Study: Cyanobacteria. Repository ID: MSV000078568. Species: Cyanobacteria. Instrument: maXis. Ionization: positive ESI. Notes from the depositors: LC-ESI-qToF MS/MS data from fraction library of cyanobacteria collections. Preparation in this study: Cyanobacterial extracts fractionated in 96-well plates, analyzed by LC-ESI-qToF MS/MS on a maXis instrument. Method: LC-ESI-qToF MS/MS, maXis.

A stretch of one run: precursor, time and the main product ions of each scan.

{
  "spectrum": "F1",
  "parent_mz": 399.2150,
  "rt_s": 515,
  "mz": [120.080,150.088,165.087,205.141,215.108,229.157,268.304,286.149,321.238,322.243],
  "I": [9,10,9,10,8,10,8,9,100,27]
}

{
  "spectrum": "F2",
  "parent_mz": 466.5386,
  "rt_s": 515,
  "mz": [111.079,144.105,173.098,263.172,272.175,328.108,424.228,427.707,463.294,466.533],
  "I": [5,8,5,5,5,6,5,6,7,100]
}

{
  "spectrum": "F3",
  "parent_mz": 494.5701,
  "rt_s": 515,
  "mz": [149.027,158.966,177.125,188.132,248.138,288.922,298.030,362.923,383.213,492.354],
  "I": [96,91,100,98,91,100,86,84,100,88]
}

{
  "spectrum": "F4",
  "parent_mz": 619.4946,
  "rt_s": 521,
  "mz": [130.063,177.099,207.090,287.012,309.942,321.240,322.243,413.334,451.266,459.310],
  "I": [7,8,10,7,7,100,15,7,9,14]
}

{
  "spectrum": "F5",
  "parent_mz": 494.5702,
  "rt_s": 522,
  "mz": [217.129,243.042,288.919,290.923,297.152,360.145,406.156,473.198,474.298,494.566],
  "I": [6,6,9,6,6,6,7,8,7,100]
}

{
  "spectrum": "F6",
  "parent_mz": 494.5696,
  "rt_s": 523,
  "mz": [199.126,226.953,242.290,288.921,317.177,325.234,349.175,362.241,417.187,494.567],
  "I": [6,8,8,14,6,7,6,6,6,100]
}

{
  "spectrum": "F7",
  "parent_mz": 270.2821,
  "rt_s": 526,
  "mz": [121.101,132.989,155.111,158.959,193.202,209.157,234.197,243.110,270.280],
  "I": [7,5,6,6,5,5,6,5,100]
}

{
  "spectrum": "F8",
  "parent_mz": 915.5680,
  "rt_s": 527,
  "mz": [143.015,229.123,301.210,346.199,395.169,413.266,515.327,789.989,913.077,915.560],
  "I": [32,46,34,31,31,30,36,59,32,100]
}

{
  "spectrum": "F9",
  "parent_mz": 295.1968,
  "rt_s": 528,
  "mz": [135.118,137.134,158.970,160.129,215.210,239.236,257.248,275.255,293.268,295.194],
  "I": [6,11,7,7,6,21,100,18,10,16]
}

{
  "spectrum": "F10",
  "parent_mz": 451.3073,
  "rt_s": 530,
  "mz": [121.981,124.096,185.149,216.110,221.162,249.274,412.214,421.261,449.286,451.304],
  "I": [10,8,8,7,9,7,8,7,12,100]
}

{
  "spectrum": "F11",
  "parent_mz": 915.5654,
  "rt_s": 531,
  "mz": [245.112,295.125,301.211,337.170,510.352,520.268,790.002,911.567,913.536,915.553],
  "I": [35,33,25,22,21,22,40,30,37,100]
}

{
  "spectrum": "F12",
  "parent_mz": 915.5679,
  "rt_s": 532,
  "mz": [200.115,351.179,411.507,522.605,526.360,609.887,677.967,742.497,911.532,913.565],
  "I": [75,82,78,85,78,85,93,77,90,100]
}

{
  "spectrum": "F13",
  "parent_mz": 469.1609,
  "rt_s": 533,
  "mz": [213.764,292.099,466.321,466.532,466.824,467.276,467.297,467.371,467.537,469.156],
  "I": [3,3,4,64,3,4,5,36,35,100]
}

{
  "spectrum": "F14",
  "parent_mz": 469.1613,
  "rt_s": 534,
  "mz": [95.087,225.220,268.963,275.202,293.210,335.223,466.534,467.371,467.537,469.156],
  "I": [2,1,2,1,2,1,31,8,16,100]
}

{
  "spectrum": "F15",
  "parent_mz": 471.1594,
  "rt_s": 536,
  "mz": [158.924,282.034,335.217,336.220,429.372,468.543,469.157,469.301,469.353,471.155],
  "I": [2,1,2,2,1,3,80,2,2,100]
}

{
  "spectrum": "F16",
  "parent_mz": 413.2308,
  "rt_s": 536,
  "mz": [156.146,205.155,207.221,216.183,240.168,301.212,317.226,380.294,390.294,413.226],
  "I": [7,6,5,7,5,10,5,5,5,100]
}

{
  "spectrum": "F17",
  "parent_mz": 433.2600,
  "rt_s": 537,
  "mz": [226.953,299.130,333.200,365.143,373.234,430.288,430.816,431.336,431.389,433.255],
  "I": [10,5,6,6,4,4,5,6,6,100]
}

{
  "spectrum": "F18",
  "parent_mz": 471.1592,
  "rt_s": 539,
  "mz": [293.209,335.220,336.919,432.507,451.156,467.801,468.540,469.155,469.289,471.155],
  "I": [3,2,2,2,2,2,3,89,2,100]
}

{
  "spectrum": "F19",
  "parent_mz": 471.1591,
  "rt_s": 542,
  "mz": [93.076,96.093,335.223,369.030,427.327,468.536,469.155,469.298,469.538,471.154],
  "I": [6,4,7,5,5,14,91,5,7,100]
}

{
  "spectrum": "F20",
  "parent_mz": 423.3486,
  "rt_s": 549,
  "mz": [200.146,208.153,227.182,276.251,288.926,289.932,339.727,372.041,373.285,423.347],
  "I": [9,8,8,8,10,11,9,9,8,100]
}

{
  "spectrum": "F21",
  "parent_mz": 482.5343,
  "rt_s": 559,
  "mz": [219.043,254.286,255.293,258.276,276.347,385.238,445.270,468.512,480.547,482.529],
  "I": [5,12,5,8,5,15,5,5,47,100]
}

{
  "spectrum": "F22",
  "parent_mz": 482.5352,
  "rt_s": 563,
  "mz": [255.293,348.235,367.185,395.256,445.270,464.519,479.270,480.267,480.548,482.529],
  "I": [8,6,7,6,6,11,13,8,52,100]
}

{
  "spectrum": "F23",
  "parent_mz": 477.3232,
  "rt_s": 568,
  "mz": [164.111,189.845,200.955,208.110,233.050,357.292,407.484,437.189,475.273,475.324],
  "I": [63,53,54,57,55,62,55,57,54,100]
}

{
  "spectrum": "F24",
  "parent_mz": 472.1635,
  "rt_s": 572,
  "mz": [100.934,137.138,156.139,275.199,276.209,335.220,336.225,469.158,470.163,472.158],
  "I": [11,12,18,24,19,39,11,100,41,37]
}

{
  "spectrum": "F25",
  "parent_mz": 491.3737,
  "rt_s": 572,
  "mz": [149.060,226.957,270.311,288.919,355.102,393.303,401.312,471.329,488.232,488.361],
  "I": [63,31,56,100,36,33,33,35,61,46]
}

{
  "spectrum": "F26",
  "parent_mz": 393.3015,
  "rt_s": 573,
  "mz": [206.120,267.171,291.011,317.187,333.273,355.241,362.703,368.223,391.290,393.297],
  "I": [7,6,5,6,26,5,6,7,10,100]
}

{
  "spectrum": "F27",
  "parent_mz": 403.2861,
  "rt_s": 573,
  "mz": [97.099,172.128,177.125,199.114,266.216,297.865,338.752,378.746,401.229,403.282],
  "I": [9,9,7,7,7,7,9,8,13,100]
}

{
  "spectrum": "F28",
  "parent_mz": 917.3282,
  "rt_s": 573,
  "mz": [226.950,275.198,335.221,336.223,390.797,469.155,470.161,471.155,472.155,677.976],
  "I": [10,8,33,14,5,100,20,83,30,8]
}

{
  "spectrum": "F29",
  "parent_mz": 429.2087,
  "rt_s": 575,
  "mz": [116.057,158.974,172.121,194.119,218.104,219.106,220.099,226.952,329.247,429.202],
  "I": [10,17,11,9,100,9,10,41,14,56]
}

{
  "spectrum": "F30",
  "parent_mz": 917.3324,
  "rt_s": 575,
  "mz": [226.220,226.954,275.189,335.224,469.157,470.166,471.151,472.158,677.977,789.979],
  "I": [14,23,14,21,100,34,69,26,14,19]
}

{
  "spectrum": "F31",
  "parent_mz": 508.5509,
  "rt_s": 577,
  "mz": [147.087,184.890,226.948,256.267,256.303,342.183,377.245,467.348,468.351,508.550],
  "I": [13,11,12,24,12,11,11,46,22,100]
}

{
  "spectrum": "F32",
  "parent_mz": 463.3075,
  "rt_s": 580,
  "mz": [106.030,137.059,145.067,149.192,384.719,403.276,421.258,424.171,428.259,463.302],
  "I": [6,6,8,6,6,7,9,6,7,100]
}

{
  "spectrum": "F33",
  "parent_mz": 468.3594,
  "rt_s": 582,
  "mz": [217.103,279.077,329.747,373.263,411.330,460.363,466.324,466.361,466.535,468.353],
  "I": [3,3,3,3,4,3,3,4,100,13]
}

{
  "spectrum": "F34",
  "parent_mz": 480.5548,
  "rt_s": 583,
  "mz": [204.770,225.161,254.285,379.285,380.286,441.221,442.220,459.260,478.502,480.549],
  "I": [7,7,13,11,7,8,7,13,7,100]
}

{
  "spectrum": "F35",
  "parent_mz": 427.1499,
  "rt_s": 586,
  "mz": [158.923,184.893,216.947,226.950,232.173,293.209,321.202,352.770,425.284,427.147],
  "I": [7,4,5,21,4,9,4,4,8,100]
}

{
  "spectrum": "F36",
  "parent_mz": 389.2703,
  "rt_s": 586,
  "mz": [109.099,121.102,135.114,139.115,149.026,149.132,184.886,272.993,319.223,320.852],
  "I": [36,33,32,32,32,35,32,32,100,39]
}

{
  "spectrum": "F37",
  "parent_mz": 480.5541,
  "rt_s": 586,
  "mz": [138.953,151.070,215.152,242.171,254.282,441.213,441.274,442.235,459.053,480.549],
  "I": [6,6,7,7,9,10,5,6,6,100]
}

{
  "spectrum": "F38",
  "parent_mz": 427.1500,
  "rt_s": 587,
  "mz": [102.958,142.131,226.953,288.924,293.207,312.237,314.845,425.294,425.382,427.145],
  "I": [5,4,23,6,10,5,6,8,5,100]
}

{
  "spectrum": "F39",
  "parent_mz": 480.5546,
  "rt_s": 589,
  "mz": [163.147,238.045,254.287,256.301,287.913,429.665,477.331,478.311,478.516,480.550],
  "I": [5,5,6,9,5,5,7,8,5,100]
}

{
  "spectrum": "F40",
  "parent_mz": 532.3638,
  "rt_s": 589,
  "mz": [111.119,167.116,205.021,223.141,329.250,465.215,529.334,529.813,530.387,530.528],
  "I": [30,37,28,30,35,44,35,32,40,100]
}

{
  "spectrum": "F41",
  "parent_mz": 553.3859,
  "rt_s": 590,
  "mz": [312.332,457.328,508.551,509.546,537.524,543.901,550.627,551.332,551.625,553.381],
  "I": [16,8,12,10,9,8,20,18,15,100]
}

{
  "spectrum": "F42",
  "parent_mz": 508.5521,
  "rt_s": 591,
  "mz": [151.073,163.147,188.108,256.259,284.297,329.250,371.174,426.815,506.350,508.554],
  "I": [11,10,10,21,14,14,11,10,13,100]
}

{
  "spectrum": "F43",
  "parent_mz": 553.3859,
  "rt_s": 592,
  "mz": [174.158,298.311,312.324,318.163,331.325,340.358,550.623,551.341,551.639,553.378],
  "I": [9,10,17,9,9,9,16,15,14,100]
}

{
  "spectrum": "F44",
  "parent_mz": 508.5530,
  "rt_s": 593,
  "mz": [144.081,191.175,249.067,256.263,284.299,285.295,306.898,337.848,354.371,380.072],
  "I": [35,32,32,100,71,33,32,31,52,34]
}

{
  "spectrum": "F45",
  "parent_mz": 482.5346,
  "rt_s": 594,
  "mz": [213.956,214.052,254.284,410.273,436.482,439.339,442.302,480.316,480.550,482.531],
  "I": [5,5,12,4,4,5,4,5,100,57]
}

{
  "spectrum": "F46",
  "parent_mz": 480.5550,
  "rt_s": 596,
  "mz": [109.099,123.127,210.119,217.103,226.247,256.305,267.248,425.381,464.521,480.553],
  "I": [5,5,4,4,7,6,6,5,6,100]
}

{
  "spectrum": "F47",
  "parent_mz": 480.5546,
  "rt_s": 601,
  "mz": [173.130,254.283,259.844,269.303,329.252,391.726,416.183,444.300,464.266,480.551],
  "I": [4,7,5,4,4,4,4,5,4,100]
}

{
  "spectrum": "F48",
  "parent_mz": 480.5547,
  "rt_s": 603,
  "mz": [165.092,172.118,226.954,256.298,258.279,273.170,281.022,419.352,464.509,480.549],
  "I": [3,5,3,5,4,3,3,3,4,100]
}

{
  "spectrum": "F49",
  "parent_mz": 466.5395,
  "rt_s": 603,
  "mz": [115.900,135.051,165.056,179.075,241.264,457.753,463.292,463.349,464.318,466.533],
  "I": [5,5,5,5,5,6,6,5,44,100]
}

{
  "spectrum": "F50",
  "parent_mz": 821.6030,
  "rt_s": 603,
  "mz": [184.075,211.040,226.082,245.122,282.311,352.239,562.350,753.705,801.623,821.599],
  "I": [10,9,9,11,10,10,11,9,11,100]
}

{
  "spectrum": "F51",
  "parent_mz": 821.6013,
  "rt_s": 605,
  "mz": [172.115,226.953,252.879,334.109,394.303,418.969,475.356,579.378,623.414,821.593],
  "I": [10,10,9,9,9,9,10,11,9,100]
}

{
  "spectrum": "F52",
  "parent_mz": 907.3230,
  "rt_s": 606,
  "mz": [172.116,218.105,226.952,485.122,486.120,487.119,488.124,517.353,522.598,523.593],
  "I": [43,15,35,56,15,19,22,15,100,16]
}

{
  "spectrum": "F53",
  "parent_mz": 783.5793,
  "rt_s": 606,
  "mz": [71.936,177.086,345.206,393.298,394.299,395.301,413.265,414.270,415.271,434.327],
  "I": [5,11,5,100,33,6,72,20,8,6]
}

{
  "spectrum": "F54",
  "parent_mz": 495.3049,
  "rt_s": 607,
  "mz": [226.949,232.140,247.077,283.178,405.823,413.264,492.542,493.320,493.552,495.300],
  "I": [8,4,4,3,3,3,4,4,3,100]
}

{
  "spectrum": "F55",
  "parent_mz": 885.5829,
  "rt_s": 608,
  "mz": [226.949,413.266,414.273,494.567,495.300,495.567,496.302,497.305,536.323,885.580],
  "I": [3,38,13,13,100,9,32,4,3,5]
}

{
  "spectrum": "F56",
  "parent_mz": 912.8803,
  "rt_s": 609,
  "mz": [225.882,226.957,413.265,510.910,520.578,521.445,521.563,522.596,523.600,524.597],
  "I": [3,4,11,3,4,3,4,100,42,4]
}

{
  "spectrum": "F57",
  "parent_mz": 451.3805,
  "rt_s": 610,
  "mz": [159.914,189.019,201.167,218.233,382.284,413.267,414.267,431.269,449.334,451.377],
  "I": [4,3,4,3,4,100,21,3,5,40]
}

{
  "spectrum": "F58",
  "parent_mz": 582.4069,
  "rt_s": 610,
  "mz": [134.112,158.965,226.952,306.897,386.861,413.270,451.370,580.240,580.445,582.403],
  "I": [8,10,15,8,8,13,11,8,12,100]
}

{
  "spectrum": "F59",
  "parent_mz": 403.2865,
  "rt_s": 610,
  "mz": [200.862,213.043,252.872,265.982,277.248,383.342,385.266,401.195,401.287,403.282],
  "I": [8,7,9,8,8,9,8,8,14,100]
}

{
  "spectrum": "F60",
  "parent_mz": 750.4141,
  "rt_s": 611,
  "mz": [184.074,252.879,413.268,414.268,709.022,709.376,710.380,711.377,712.386,713.360],
  "I": [7,7,31,14,9,100,61,64,27,7]
}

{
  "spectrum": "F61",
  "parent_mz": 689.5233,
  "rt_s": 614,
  "mz": [229.118,284.801,294.246,381.206,402.778,621.463,686.433,687.520,687.590,689.517],
  "I": [11,10,10,12,9,10,20,10,10,100]
}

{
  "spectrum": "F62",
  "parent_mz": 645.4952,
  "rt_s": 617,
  "mz": [60.012,220.938,226.954,235.133,289.181,302.219,333.277,379.277,477.406,645.492],
  "I": [12,10,29,10,10,9,11,11,10,100]
}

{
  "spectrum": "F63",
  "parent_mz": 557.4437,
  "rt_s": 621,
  "mz": [148.006,184.898,226.957,234.103,312.331,313.330,509.541,524.430,554.378,557.435],
  "I": [8,10,19,9,16,10,16,9,11,100]
}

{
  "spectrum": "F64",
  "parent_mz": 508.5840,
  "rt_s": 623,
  "mz": [107.038,256.261,257.270,270.313,271.299,284.300,306.329,330.799,382.408,508.580],
  "I": [4,6,3,4,3,6,3,3,3,100]
}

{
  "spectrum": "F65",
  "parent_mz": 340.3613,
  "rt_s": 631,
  "mz": [134.024,193.881,218.154,256.972,268.112,294.280,298.061,337.380,338.114,340.359],
  "I": [6,7,10,6,7,9,6,6,11,100]
}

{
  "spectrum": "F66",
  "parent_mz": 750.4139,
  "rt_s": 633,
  "mz": [226.952,653.315,693.346,695.348,709.380,710.385,711.379,712.380,713.383,750.407],
  "I": [3,2,4,2,100,49,45,20,3,3]
}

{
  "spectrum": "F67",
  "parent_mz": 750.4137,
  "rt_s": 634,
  "mz": [226.954,430.925,693.344,694.346,695.344,709.380,710.384,711.380,712.383,713.391],
  "I": [2,2,7,2,4,100,45,51,22,5]
}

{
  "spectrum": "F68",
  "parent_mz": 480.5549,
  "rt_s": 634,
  "mz": [220.973,258.282,352.388,413.271,441.298,442.294,463.332,465.524,478.362,480.552],
  "I": [4,4,4,4,18,12,4,4,6,100]
}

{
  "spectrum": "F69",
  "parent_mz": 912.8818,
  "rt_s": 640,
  "mz": [226.952,294.939,301.172,371.155,494.565,495.571,496.569,522.601,599.459,909.656],
  "I": [13,11,8,8,100,33,8,8,7,12]
}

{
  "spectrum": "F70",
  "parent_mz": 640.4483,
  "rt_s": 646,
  "mz": [155.190,261.110,371.151,427.304,469.723,556.317,637.393,638.493,638.651,640.442],
  "I": [12,13,12,11,16,13,15,14,13,100]
}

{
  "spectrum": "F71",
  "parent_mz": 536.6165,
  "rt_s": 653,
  "mz": [183.119,200.955,269.044,318.791,401.935,439.510,455.325,492.544,533.390,536.612],
  "I": [10,13,13,10,9,13,12,21,9,100]
}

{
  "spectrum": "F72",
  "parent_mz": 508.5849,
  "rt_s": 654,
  "mz": [106.956,226.951,256.266,304.323,362.921,427.350,441.304,506.557,507.058,508.579],
  "I": [4,8,5,4,4,4,6,5,4,100]
}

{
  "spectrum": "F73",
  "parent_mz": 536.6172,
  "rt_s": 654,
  "mz": [209.019,240.273,265.965,269.041,270.315,282.325,353.211,441.298,498.899,536.614],
  "I": [12,8,7,12,8,8,7,7,7,100]
}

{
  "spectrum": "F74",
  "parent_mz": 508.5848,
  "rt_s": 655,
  "mz": [226.950,257.267,267.203,270.316,441.300,466.335,505.375,506.523,506.571,508.580],
  "I": [8,3,3,4,10,3,3,4,3,100]
}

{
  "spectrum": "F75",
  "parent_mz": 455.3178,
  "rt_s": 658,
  "mz": [162.107,187.034,226.250,244.076,258.276,424.261,452.509,453.292,453.359,455.314],
  "I": [4,4,6,4,4,4,4,4,4,100]
}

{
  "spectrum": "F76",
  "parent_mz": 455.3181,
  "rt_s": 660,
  "mz": [163.108,173.130,228.242,230.252,331.071,386.258,412.268,452.515,453.524,455.314],
  "I": [4,4,4,4,6,4,6,7,11,100]
}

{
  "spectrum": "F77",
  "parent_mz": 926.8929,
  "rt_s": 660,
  "mz": [173.098,226.950,311.926,494.567,495.574,496.574,646.260,922.005,922.138,923.016],
  "I": [10,49,11,100,32,19,10,10,10,33]
}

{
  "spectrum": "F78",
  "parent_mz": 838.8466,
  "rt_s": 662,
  "mz": [158.965,226.951,362.928,430.915,438.499,442.310,566.884,634.874,702.864,770.852],
  "I": [13,100,15,26,14,14,33,34,28,19]
}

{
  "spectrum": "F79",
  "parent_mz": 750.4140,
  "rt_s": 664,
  "mz": [226.952,362.930,693.351,694.348,695.343,709.380,710.385,711.380,712.383,713.385],
  "I": [2,2,5,2,2,100,38,49,23,4]
}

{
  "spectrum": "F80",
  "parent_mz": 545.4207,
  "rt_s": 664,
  "mz": [100.089,104.027,135.003,140.067,155.106,200.947,261.129,293.213,543.406,545.416],
  "I": [9,9,7,7,7,7,8,11,43,100]
}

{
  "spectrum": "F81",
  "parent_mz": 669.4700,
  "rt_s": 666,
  "mz": [146.118,226.952,265.963,314.259,362.928,430.913,459.323,498.909,666.984,669.467],
  "I": [10,41,12,12,11,10,9,9,9,100]
}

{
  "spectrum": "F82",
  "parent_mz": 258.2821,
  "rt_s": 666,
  "mz": [141.096,201.102,233.048,256.304],
  "I": [63,81,63,100]
}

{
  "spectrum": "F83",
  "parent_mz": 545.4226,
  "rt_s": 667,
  "mz": [215.178,242.933,279.192,293.215,317.223,473.960,481.259,542.485,543.402,545.417],
  "I": [3,4,4,3,3,3,4,4,7,100]
}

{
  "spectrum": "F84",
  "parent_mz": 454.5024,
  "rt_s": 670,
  "mz": [184.209,226.951,230.246,233.092,244.082,250.127,343.335,414.276,452.516,454.500],
  "I": [10,8,14,11,8,9,10,10,63,100]
}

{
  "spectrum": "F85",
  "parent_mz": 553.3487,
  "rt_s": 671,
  "mz": [209.020,441.216,497.280,498.281,499.286,550.375,550.622,551.349,551.410,551.624],
  "I": [16,15,100,23,10,8,12,11,10,15]
}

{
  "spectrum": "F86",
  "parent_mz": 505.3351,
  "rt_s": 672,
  "mz": [149.137,184.889,263.068,464.347,465.368,466.374,502.488,503.324,503.395,505.334],
  "I": [48,58,79,56,79,56,65,52,60,100]
}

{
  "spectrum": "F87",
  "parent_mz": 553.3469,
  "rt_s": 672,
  "mz": [209.024,441.217,442.221,497.278,498.285,499.292,550.625,551.359,551.415,551.626],
  "I": [6,8,5,100,32,6,5,11,6,6]
}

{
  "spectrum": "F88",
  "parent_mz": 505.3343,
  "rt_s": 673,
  "mz": [256.263,263.124,438.255,465.372,466.373,502.323,502.497,503.370,503.401,503.490],
  "I": [38,29,34,52,62,55,100,48,34,58]
}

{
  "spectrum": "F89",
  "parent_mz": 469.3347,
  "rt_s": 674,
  "mz": [265.958,352.826,411.225,466.327,466.373,466.530,467.126,467.375,467.541,469.329],
  "I": [9,6,6,5,7,16,5,8,11,100]
}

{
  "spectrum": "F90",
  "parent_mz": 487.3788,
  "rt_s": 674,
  "mz": [135.054,226.953,242.140,295.285,453.298,484.657,485.237,485.298,485.346,485.793],
  "I": [45,55,44,49,47,44,45,78,100,46]
}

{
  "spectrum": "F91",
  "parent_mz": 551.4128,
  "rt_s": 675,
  "mz": [140.037,293.219,497.276,498.287,499.272,531.423,549.344,549.403,549.589,551.410],
  "I": [6,8,34,12,10,8,10,15,8,100]
}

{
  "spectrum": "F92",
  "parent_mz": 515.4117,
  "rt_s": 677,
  "mz": [193.119,194.122,226.949,237.110,238.113,239.117,243.942,471.414,513.386,515.407],
  "I": [67,10,10,42,8,5,5,5,4,100]
}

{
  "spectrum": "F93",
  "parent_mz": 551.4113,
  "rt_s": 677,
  "mz": [209.022,217.197,253.047,271.306,283.059,441.219,497.279,548.382,549.487,551.409],
  "I": [23,12,18,12,13,14,26,14,18,100]
}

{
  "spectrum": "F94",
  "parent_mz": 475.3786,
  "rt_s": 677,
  "mz": [135.005,188.105,188.991,391.305,427.317,432.752,472.485,473.339,473.492,475.372],
  "I": [8,9,8,9,8,8,29,9,13,100]
}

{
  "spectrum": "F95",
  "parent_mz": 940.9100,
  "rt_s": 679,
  "mz": [158.964,226.953,469.353,494.565,495.568,496.576,498.895,522.599,523.595,634.869],
  "I": [12,16,7,100,50,13,8,7,6,7]
}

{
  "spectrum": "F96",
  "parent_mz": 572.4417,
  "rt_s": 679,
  "mz": [210.111,344.228,404.301,419.275,511.756,569.308,569.416,570.316,570.855,572.442],
  "I": [47,44,38,44,45,93,66,41,47,100]
}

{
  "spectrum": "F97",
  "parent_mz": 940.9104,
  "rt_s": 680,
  "mz": [226.951,362.926,430.913,494.516,494.564,495.568,496.570,566.888,634.877,702.854],
  "I": [21,7,9,5,100,33,7,5,5,5]
}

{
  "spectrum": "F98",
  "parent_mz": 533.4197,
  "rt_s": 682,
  "mz": [158.964,226.951,256.270,270.314,469.323,471.795,530.363,530.511,531.339,531.385],
  "I": [35,100,51,30,67,36,38,30,50,53]
}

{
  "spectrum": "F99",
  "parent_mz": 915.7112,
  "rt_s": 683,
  "mz": [226.951,438.497,469.330,469.361,470.335,470.369,471.335,494.563,495.571,913.601],
  "I": [11,15,98,100,31,29,12,39,10,9]
}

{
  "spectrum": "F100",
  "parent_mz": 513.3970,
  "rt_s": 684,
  "mz": [193.120,226.952,235.094,236.097,237.105,242.922,469.334,470.338,511.328,511.382],
  "I": [13,12,100,14,13,11,24,13,18,12]
}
